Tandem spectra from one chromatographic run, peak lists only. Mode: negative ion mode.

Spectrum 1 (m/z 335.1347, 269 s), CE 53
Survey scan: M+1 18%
53.3840:64 59.5049:64 91.9750:100 106.9174:85 161.5480:76

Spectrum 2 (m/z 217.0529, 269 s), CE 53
65.0397:10 79.1092:1 79.9577:1 84.9081:1 93.0355:100 115.0221:5 137.0257:46 198.2129:1 217.0531:3

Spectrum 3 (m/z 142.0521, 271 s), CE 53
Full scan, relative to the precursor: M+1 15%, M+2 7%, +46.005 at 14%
51.6070:35 60.6743:40 74.5258:37 85.7086:40 91.9747:100 100.0415:88 101.8060:46

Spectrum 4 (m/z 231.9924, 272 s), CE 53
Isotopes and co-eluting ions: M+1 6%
76.0606:11 79.9578:17 91.0197:16 107.0390:47 108.0468:100 152.0366:62 164.9824:12 167.0045:11 222.2455:12 231.9927:19

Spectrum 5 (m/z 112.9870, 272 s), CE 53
68.9958:100 91.9719:46 91.9777:51 94.9207:22

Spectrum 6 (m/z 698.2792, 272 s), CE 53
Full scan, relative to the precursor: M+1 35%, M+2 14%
79.9578:100 212.0021:19 476.3447:21 665.8426:20

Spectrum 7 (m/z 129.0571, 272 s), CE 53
58.9032:65 60.7108:59 66.4080:64 71.6273:63 85.0302:100 89.8857:73

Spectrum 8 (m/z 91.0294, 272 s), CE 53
50.4411:45 54.3283:42 73.9253:49 75.5865:49 91.0294:100

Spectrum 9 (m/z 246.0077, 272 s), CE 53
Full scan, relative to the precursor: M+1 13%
85.9348:18 91.9750:23 103.0646:23 124.0417:100 172.1009:25 235.8258:21

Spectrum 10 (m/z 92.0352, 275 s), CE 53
50.0063:33 52.9240:35 55.1038:35 75.3613:35 92.0354:100

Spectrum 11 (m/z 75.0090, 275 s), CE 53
53.7774:26 75.0090:100

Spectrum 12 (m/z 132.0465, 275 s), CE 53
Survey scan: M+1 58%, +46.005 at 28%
55.7503:69 77.1680:84 88.3275:72 132.0467:100

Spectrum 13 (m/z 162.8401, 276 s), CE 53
57.6898:83 89.3785:90 118.1847:93 123.7506:96 150.7191:100

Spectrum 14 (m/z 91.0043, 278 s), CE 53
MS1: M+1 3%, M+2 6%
51.6863:98 58.5554:100

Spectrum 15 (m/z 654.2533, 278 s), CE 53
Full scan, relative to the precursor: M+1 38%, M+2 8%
79.9578:100 80.9657:26 91.9765:54 139.8293:18 185.1688:20 212.0030:37 234.9422:23 235.8048:20 340.0532:20 586.4836:26

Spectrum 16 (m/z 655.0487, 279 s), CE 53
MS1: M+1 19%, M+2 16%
55.8932:27 63.9923:27 79.9578:100 81.8803:29 87.0837:37 206.9225:34 226.1113:35 240.1256:30 508.7203:39

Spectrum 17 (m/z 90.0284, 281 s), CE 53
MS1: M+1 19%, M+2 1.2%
65.0487:6 65.6150:5 90.0285:100

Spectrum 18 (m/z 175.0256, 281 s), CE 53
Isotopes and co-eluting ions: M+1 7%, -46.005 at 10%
69.0345:15 87.0092:100 97.8710:16 154.9232:15

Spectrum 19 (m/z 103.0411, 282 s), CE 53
55.5098:47 59.0137:100 59.4325:40 103.0412:56

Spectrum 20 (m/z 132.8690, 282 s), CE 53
51.2933:24 53.3100:27 55.2693:21 60.8841:24 66.2743:23 71.0145:26 76.2419:28 84.0950:29 132.8689:100

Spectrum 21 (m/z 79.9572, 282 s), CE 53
73.8434:7 79.9576:100

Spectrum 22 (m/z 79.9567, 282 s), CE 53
50.6602:7 50.7737:7 52.0516:7 57.4174:8 60.2195:7 61.8561:9 62.8513:8 71.6842:8 72.1884:9 79.9576:100

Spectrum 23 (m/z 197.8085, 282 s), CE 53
79.1247:56 80.5731:52 93.3551:58 145.7990:52 160.8429:60 162.8405:100

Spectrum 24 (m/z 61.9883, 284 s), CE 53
61.9882:100

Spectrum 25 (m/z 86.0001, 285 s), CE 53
51.1238:21 51.9153:20 86.0002:100

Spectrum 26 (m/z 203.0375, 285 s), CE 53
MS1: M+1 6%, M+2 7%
63.0349:21 97.8647:18 115.0222:100 203.0382:55

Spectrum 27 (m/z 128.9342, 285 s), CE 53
66.7917:70 79.8006:79 106.9784:100

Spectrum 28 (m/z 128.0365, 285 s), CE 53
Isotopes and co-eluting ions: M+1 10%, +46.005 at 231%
59.0384:52 62.9269:51 120.9028:55 128.0370:100

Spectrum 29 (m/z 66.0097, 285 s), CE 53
52.4587:4 52.4767:4 52.6868:4 53.9711:4 54.3160:4 54.9089:4 55.0977:4 56.5975:4 56.7328:4 57.1117:4 58.4911:4 59.0010:4 60.0422:4 60.1085:4 60.5246:4 62.5666:4 63.3044:4 66.0098:100

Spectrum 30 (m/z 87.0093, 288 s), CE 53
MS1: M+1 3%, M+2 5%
73.9868:31 87.0093:100

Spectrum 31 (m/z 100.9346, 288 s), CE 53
54.3341:30 62.3659:31 71.7867:37 75.2842:36 91.9743:100

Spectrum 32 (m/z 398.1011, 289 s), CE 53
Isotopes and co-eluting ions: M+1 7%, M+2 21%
91.9713:75 91.9763:100 96.1037:65 220.7430:72 342.0398:78 398.0992:96

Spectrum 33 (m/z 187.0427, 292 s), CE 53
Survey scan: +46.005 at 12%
51.4209:10 55.1981:11 56.1024:13 57.3814:10 71.6365:12 78.8538:11 79.4228:15 98.8481:13 115.0220:100 118.4628:14 163.8377:15 181.3634:15 187.0428:51

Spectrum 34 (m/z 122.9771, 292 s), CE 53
51.0249:8 79.9577:100 94.9815:11 122.9770:23

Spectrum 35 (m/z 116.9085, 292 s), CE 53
58.3863:18 73.0298:18 94.2703:19 99.9268:100 106.1741:18

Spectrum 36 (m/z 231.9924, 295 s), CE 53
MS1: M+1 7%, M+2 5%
53.9299:7 79.9577:15 80.9556:6 91.0197:22 107.0392:52 108.0469:100 152.0368:53 231.9926:31

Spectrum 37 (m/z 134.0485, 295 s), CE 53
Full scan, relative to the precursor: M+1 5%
73.0020:15 89.0662:16 107.0377:60 134.0485:100

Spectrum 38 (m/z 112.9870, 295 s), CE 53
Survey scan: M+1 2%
50.9758:13 51.6137:12 52.4477:14 53.4271:13 56.0946:14 65.3776:14 68.9956:100 80.6283:15 85.1119:15 87.7339:14 102.5656:14

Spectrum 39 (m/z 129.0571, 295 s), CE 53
60.9242:78 75.9486:80 84.9436:100 99.9273:82

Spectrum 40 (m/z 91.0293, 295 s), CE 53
51.8783:24 64.7525:25 68.8602:28 77.8799:29 91.0294:100

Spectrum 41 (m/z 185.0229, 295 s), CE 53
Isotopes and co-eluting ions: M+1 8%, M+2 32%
66.9007:90 91.9748:100 146.9412:83

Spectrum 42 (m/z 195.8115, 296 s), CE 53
51.9260:46 70.0198:48 116.1034:61 160.8429:100

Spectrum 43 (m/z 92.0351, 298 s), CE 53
52.5781:41 68.5673:43 71.3595:41 92.0350:100

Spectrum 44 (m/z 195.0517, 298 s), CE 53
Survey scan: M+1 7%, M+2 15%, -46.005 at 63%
52.8947:66 70.9067:81 98.9371:87 193.1654:100

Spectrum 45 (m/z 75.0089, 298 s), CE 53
50.0691:24 50.6169:29 52.3028:25 53.0875:25 62.6137:29 75.0090:100

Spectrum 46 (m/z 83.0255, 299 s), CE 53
59.2703:35 62.4660:38 63.0820:36 69.6188:42 73.2268:35 81.3210:38 83.0258:100

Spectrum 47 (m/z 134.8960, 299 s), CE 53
59.0482:26 62.3400:33 75.1909:34 134.8962:100

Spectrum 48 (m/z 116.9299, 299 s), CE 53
62.0586:23 68.8855:24 99.9267:100 116.9297:79

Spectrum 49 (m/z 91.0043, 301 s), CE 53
53.4492:85 54.9381:90 69.9457:100

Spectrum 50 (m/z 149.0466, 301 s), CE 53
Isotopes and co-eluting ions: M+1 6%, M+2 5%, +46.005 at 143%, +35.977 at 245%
54.7409:48 59.3665:50 65.3017:48 79.3710:55 91.9752:100 92.6934:58 116.5554:56 119.7375:56

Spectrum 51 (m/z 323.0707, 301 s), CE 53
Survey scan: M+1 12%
91.9760:44 101.8863:40 116.0515:70 146.8865:46 176.0184:100

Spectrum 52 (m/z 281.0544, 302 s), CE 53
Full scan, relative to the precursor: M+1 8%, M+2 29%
81.4920:92 88.3747:75 115.7367:96 120.2159:89 162.1947:79 216.7136:79 233.8051:100 247.1643:96

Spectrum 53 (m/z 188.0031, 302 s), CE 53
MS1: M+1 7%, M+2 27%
79.9578:19 91.9723:20 108.0469:100 188.0036:36

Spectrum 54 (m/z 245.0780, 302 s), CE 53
54.0394:34 58.0297:100 82.0226:41 84.0100:68 87.8781:38 98.0128:46 108.9171:43 137.9602:51

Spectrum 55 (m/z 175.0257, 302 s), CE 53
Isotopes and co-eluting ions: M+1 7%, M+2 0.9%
69.0547:70 112.8191:83 116.0526:100 118.6308:80 125.2783:72 125.7527:73 129.3413:87

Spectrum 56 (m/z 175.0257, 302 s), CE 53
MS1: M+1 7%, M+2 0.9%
53.8649:72 55.3727:80 63.6019:86 70.5849:93 82.1305:93 131.5958:98 166.9666:100

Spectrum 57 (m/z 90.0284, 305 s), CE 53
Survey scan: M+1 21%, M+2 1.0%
56.6990:5 63.9133:6 70.8698:6 90.0284:100

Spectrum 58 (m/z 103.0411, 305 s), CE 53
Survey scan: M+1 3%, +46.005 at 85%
59.0136:86 73.9906:46 91.9742:88 103.0413:100

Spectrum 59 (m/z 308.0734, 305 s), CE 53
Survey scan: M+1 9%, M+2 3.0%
61.9884:100 69.9361:55 77.0290:53 82.8687:61 89.0916:71 230.0988:73

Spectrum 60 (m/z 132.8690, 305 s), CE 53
52.7037:22 61.7819:23 113.0136:27 132.8692:100

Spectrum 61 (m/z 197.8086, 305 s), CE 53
55.2397:59 59.4764:65 64.6011:66 69.3575:68 69.3619:60 74.0105:66 79.5034:75 159.7827:70 162.8400:100 186.6858:67 197.8099:91

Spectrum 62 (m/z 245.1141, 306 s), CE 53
58.0297:78 59.0137:34 84.0097:43 91.9755:49 141.1044:29 155.0474:44 165.2051:29 194.8036:27 203.1047:55 245.1140:100

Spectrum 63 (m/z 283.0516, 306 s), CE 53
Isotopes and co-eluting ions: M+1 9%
53.3959:67 59.0925:77 63.0122:91 64.7363:81 95.7083:81 133.1740:100

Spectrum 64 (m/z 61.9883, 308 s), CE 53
61.9883:100

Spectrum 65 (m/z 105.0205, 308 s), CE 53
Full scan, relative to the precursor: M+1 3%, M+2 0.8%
59.0136:10 72.9933:34 75.0089:31 77.1073:3 105.0205:100

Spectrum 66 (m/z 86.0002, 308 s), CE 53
67.4904:18 69.4954:17 71.8156:17 74.1374:16 86.0001:100

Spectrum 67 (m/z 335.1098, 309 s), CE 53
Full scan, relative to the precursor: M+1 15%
89.0253:100 93.0620:46 181.9601:59 276.1404:51

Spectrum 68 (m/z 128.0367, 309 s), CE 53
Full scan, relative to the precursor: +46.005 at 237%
90.9522:37 102.2238:37 111.3157:36 118.8371:49 128.0368:100

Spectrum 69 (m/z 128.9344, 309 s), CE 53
57.8848:70 70.0939:78 80.7473:79 85.0301:73 89.7900:94 99.7903:100

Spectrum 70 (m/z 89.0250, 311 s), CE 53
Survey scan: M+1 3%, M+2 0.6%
71.0139:3 87.0095:2 89.0252:100

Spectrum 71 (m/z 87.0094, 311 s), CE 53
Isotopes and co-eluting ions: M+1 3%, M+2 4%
54.9342:22 71.6947:22 87.0095:100

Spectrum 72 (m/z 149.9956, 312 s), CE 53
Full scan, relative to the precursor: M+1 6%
55.3513:51 56.5122:56 56.6295:49 106.0060:100 106.2854:60 122.2106:58 149.9956:100

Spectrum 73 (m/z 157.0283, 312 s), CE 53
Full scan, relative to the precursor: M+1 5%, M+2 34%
52.0734:67 69.3828:64 69.8539:65 91.9745:100 94.4986:74 95.6837:81

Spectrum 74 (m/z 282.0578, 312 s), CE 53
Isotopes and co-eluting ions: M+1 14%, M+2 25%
65.0690:55 91.9739:100 123.1181:66 212.8161:65

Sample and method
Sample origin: Rattus norvegicus
Mass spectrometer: Thermo Q Exactive Orbitrap
Run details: time: 3 weeks treatment; treatment: vehicle (saline); material: serum; health: chronic social isolation (depression model); chromatography: HILIC; SeQuant ZIC-HILIC (150 x 2.1mm,5um); group: Chronic social isolation
Dataset: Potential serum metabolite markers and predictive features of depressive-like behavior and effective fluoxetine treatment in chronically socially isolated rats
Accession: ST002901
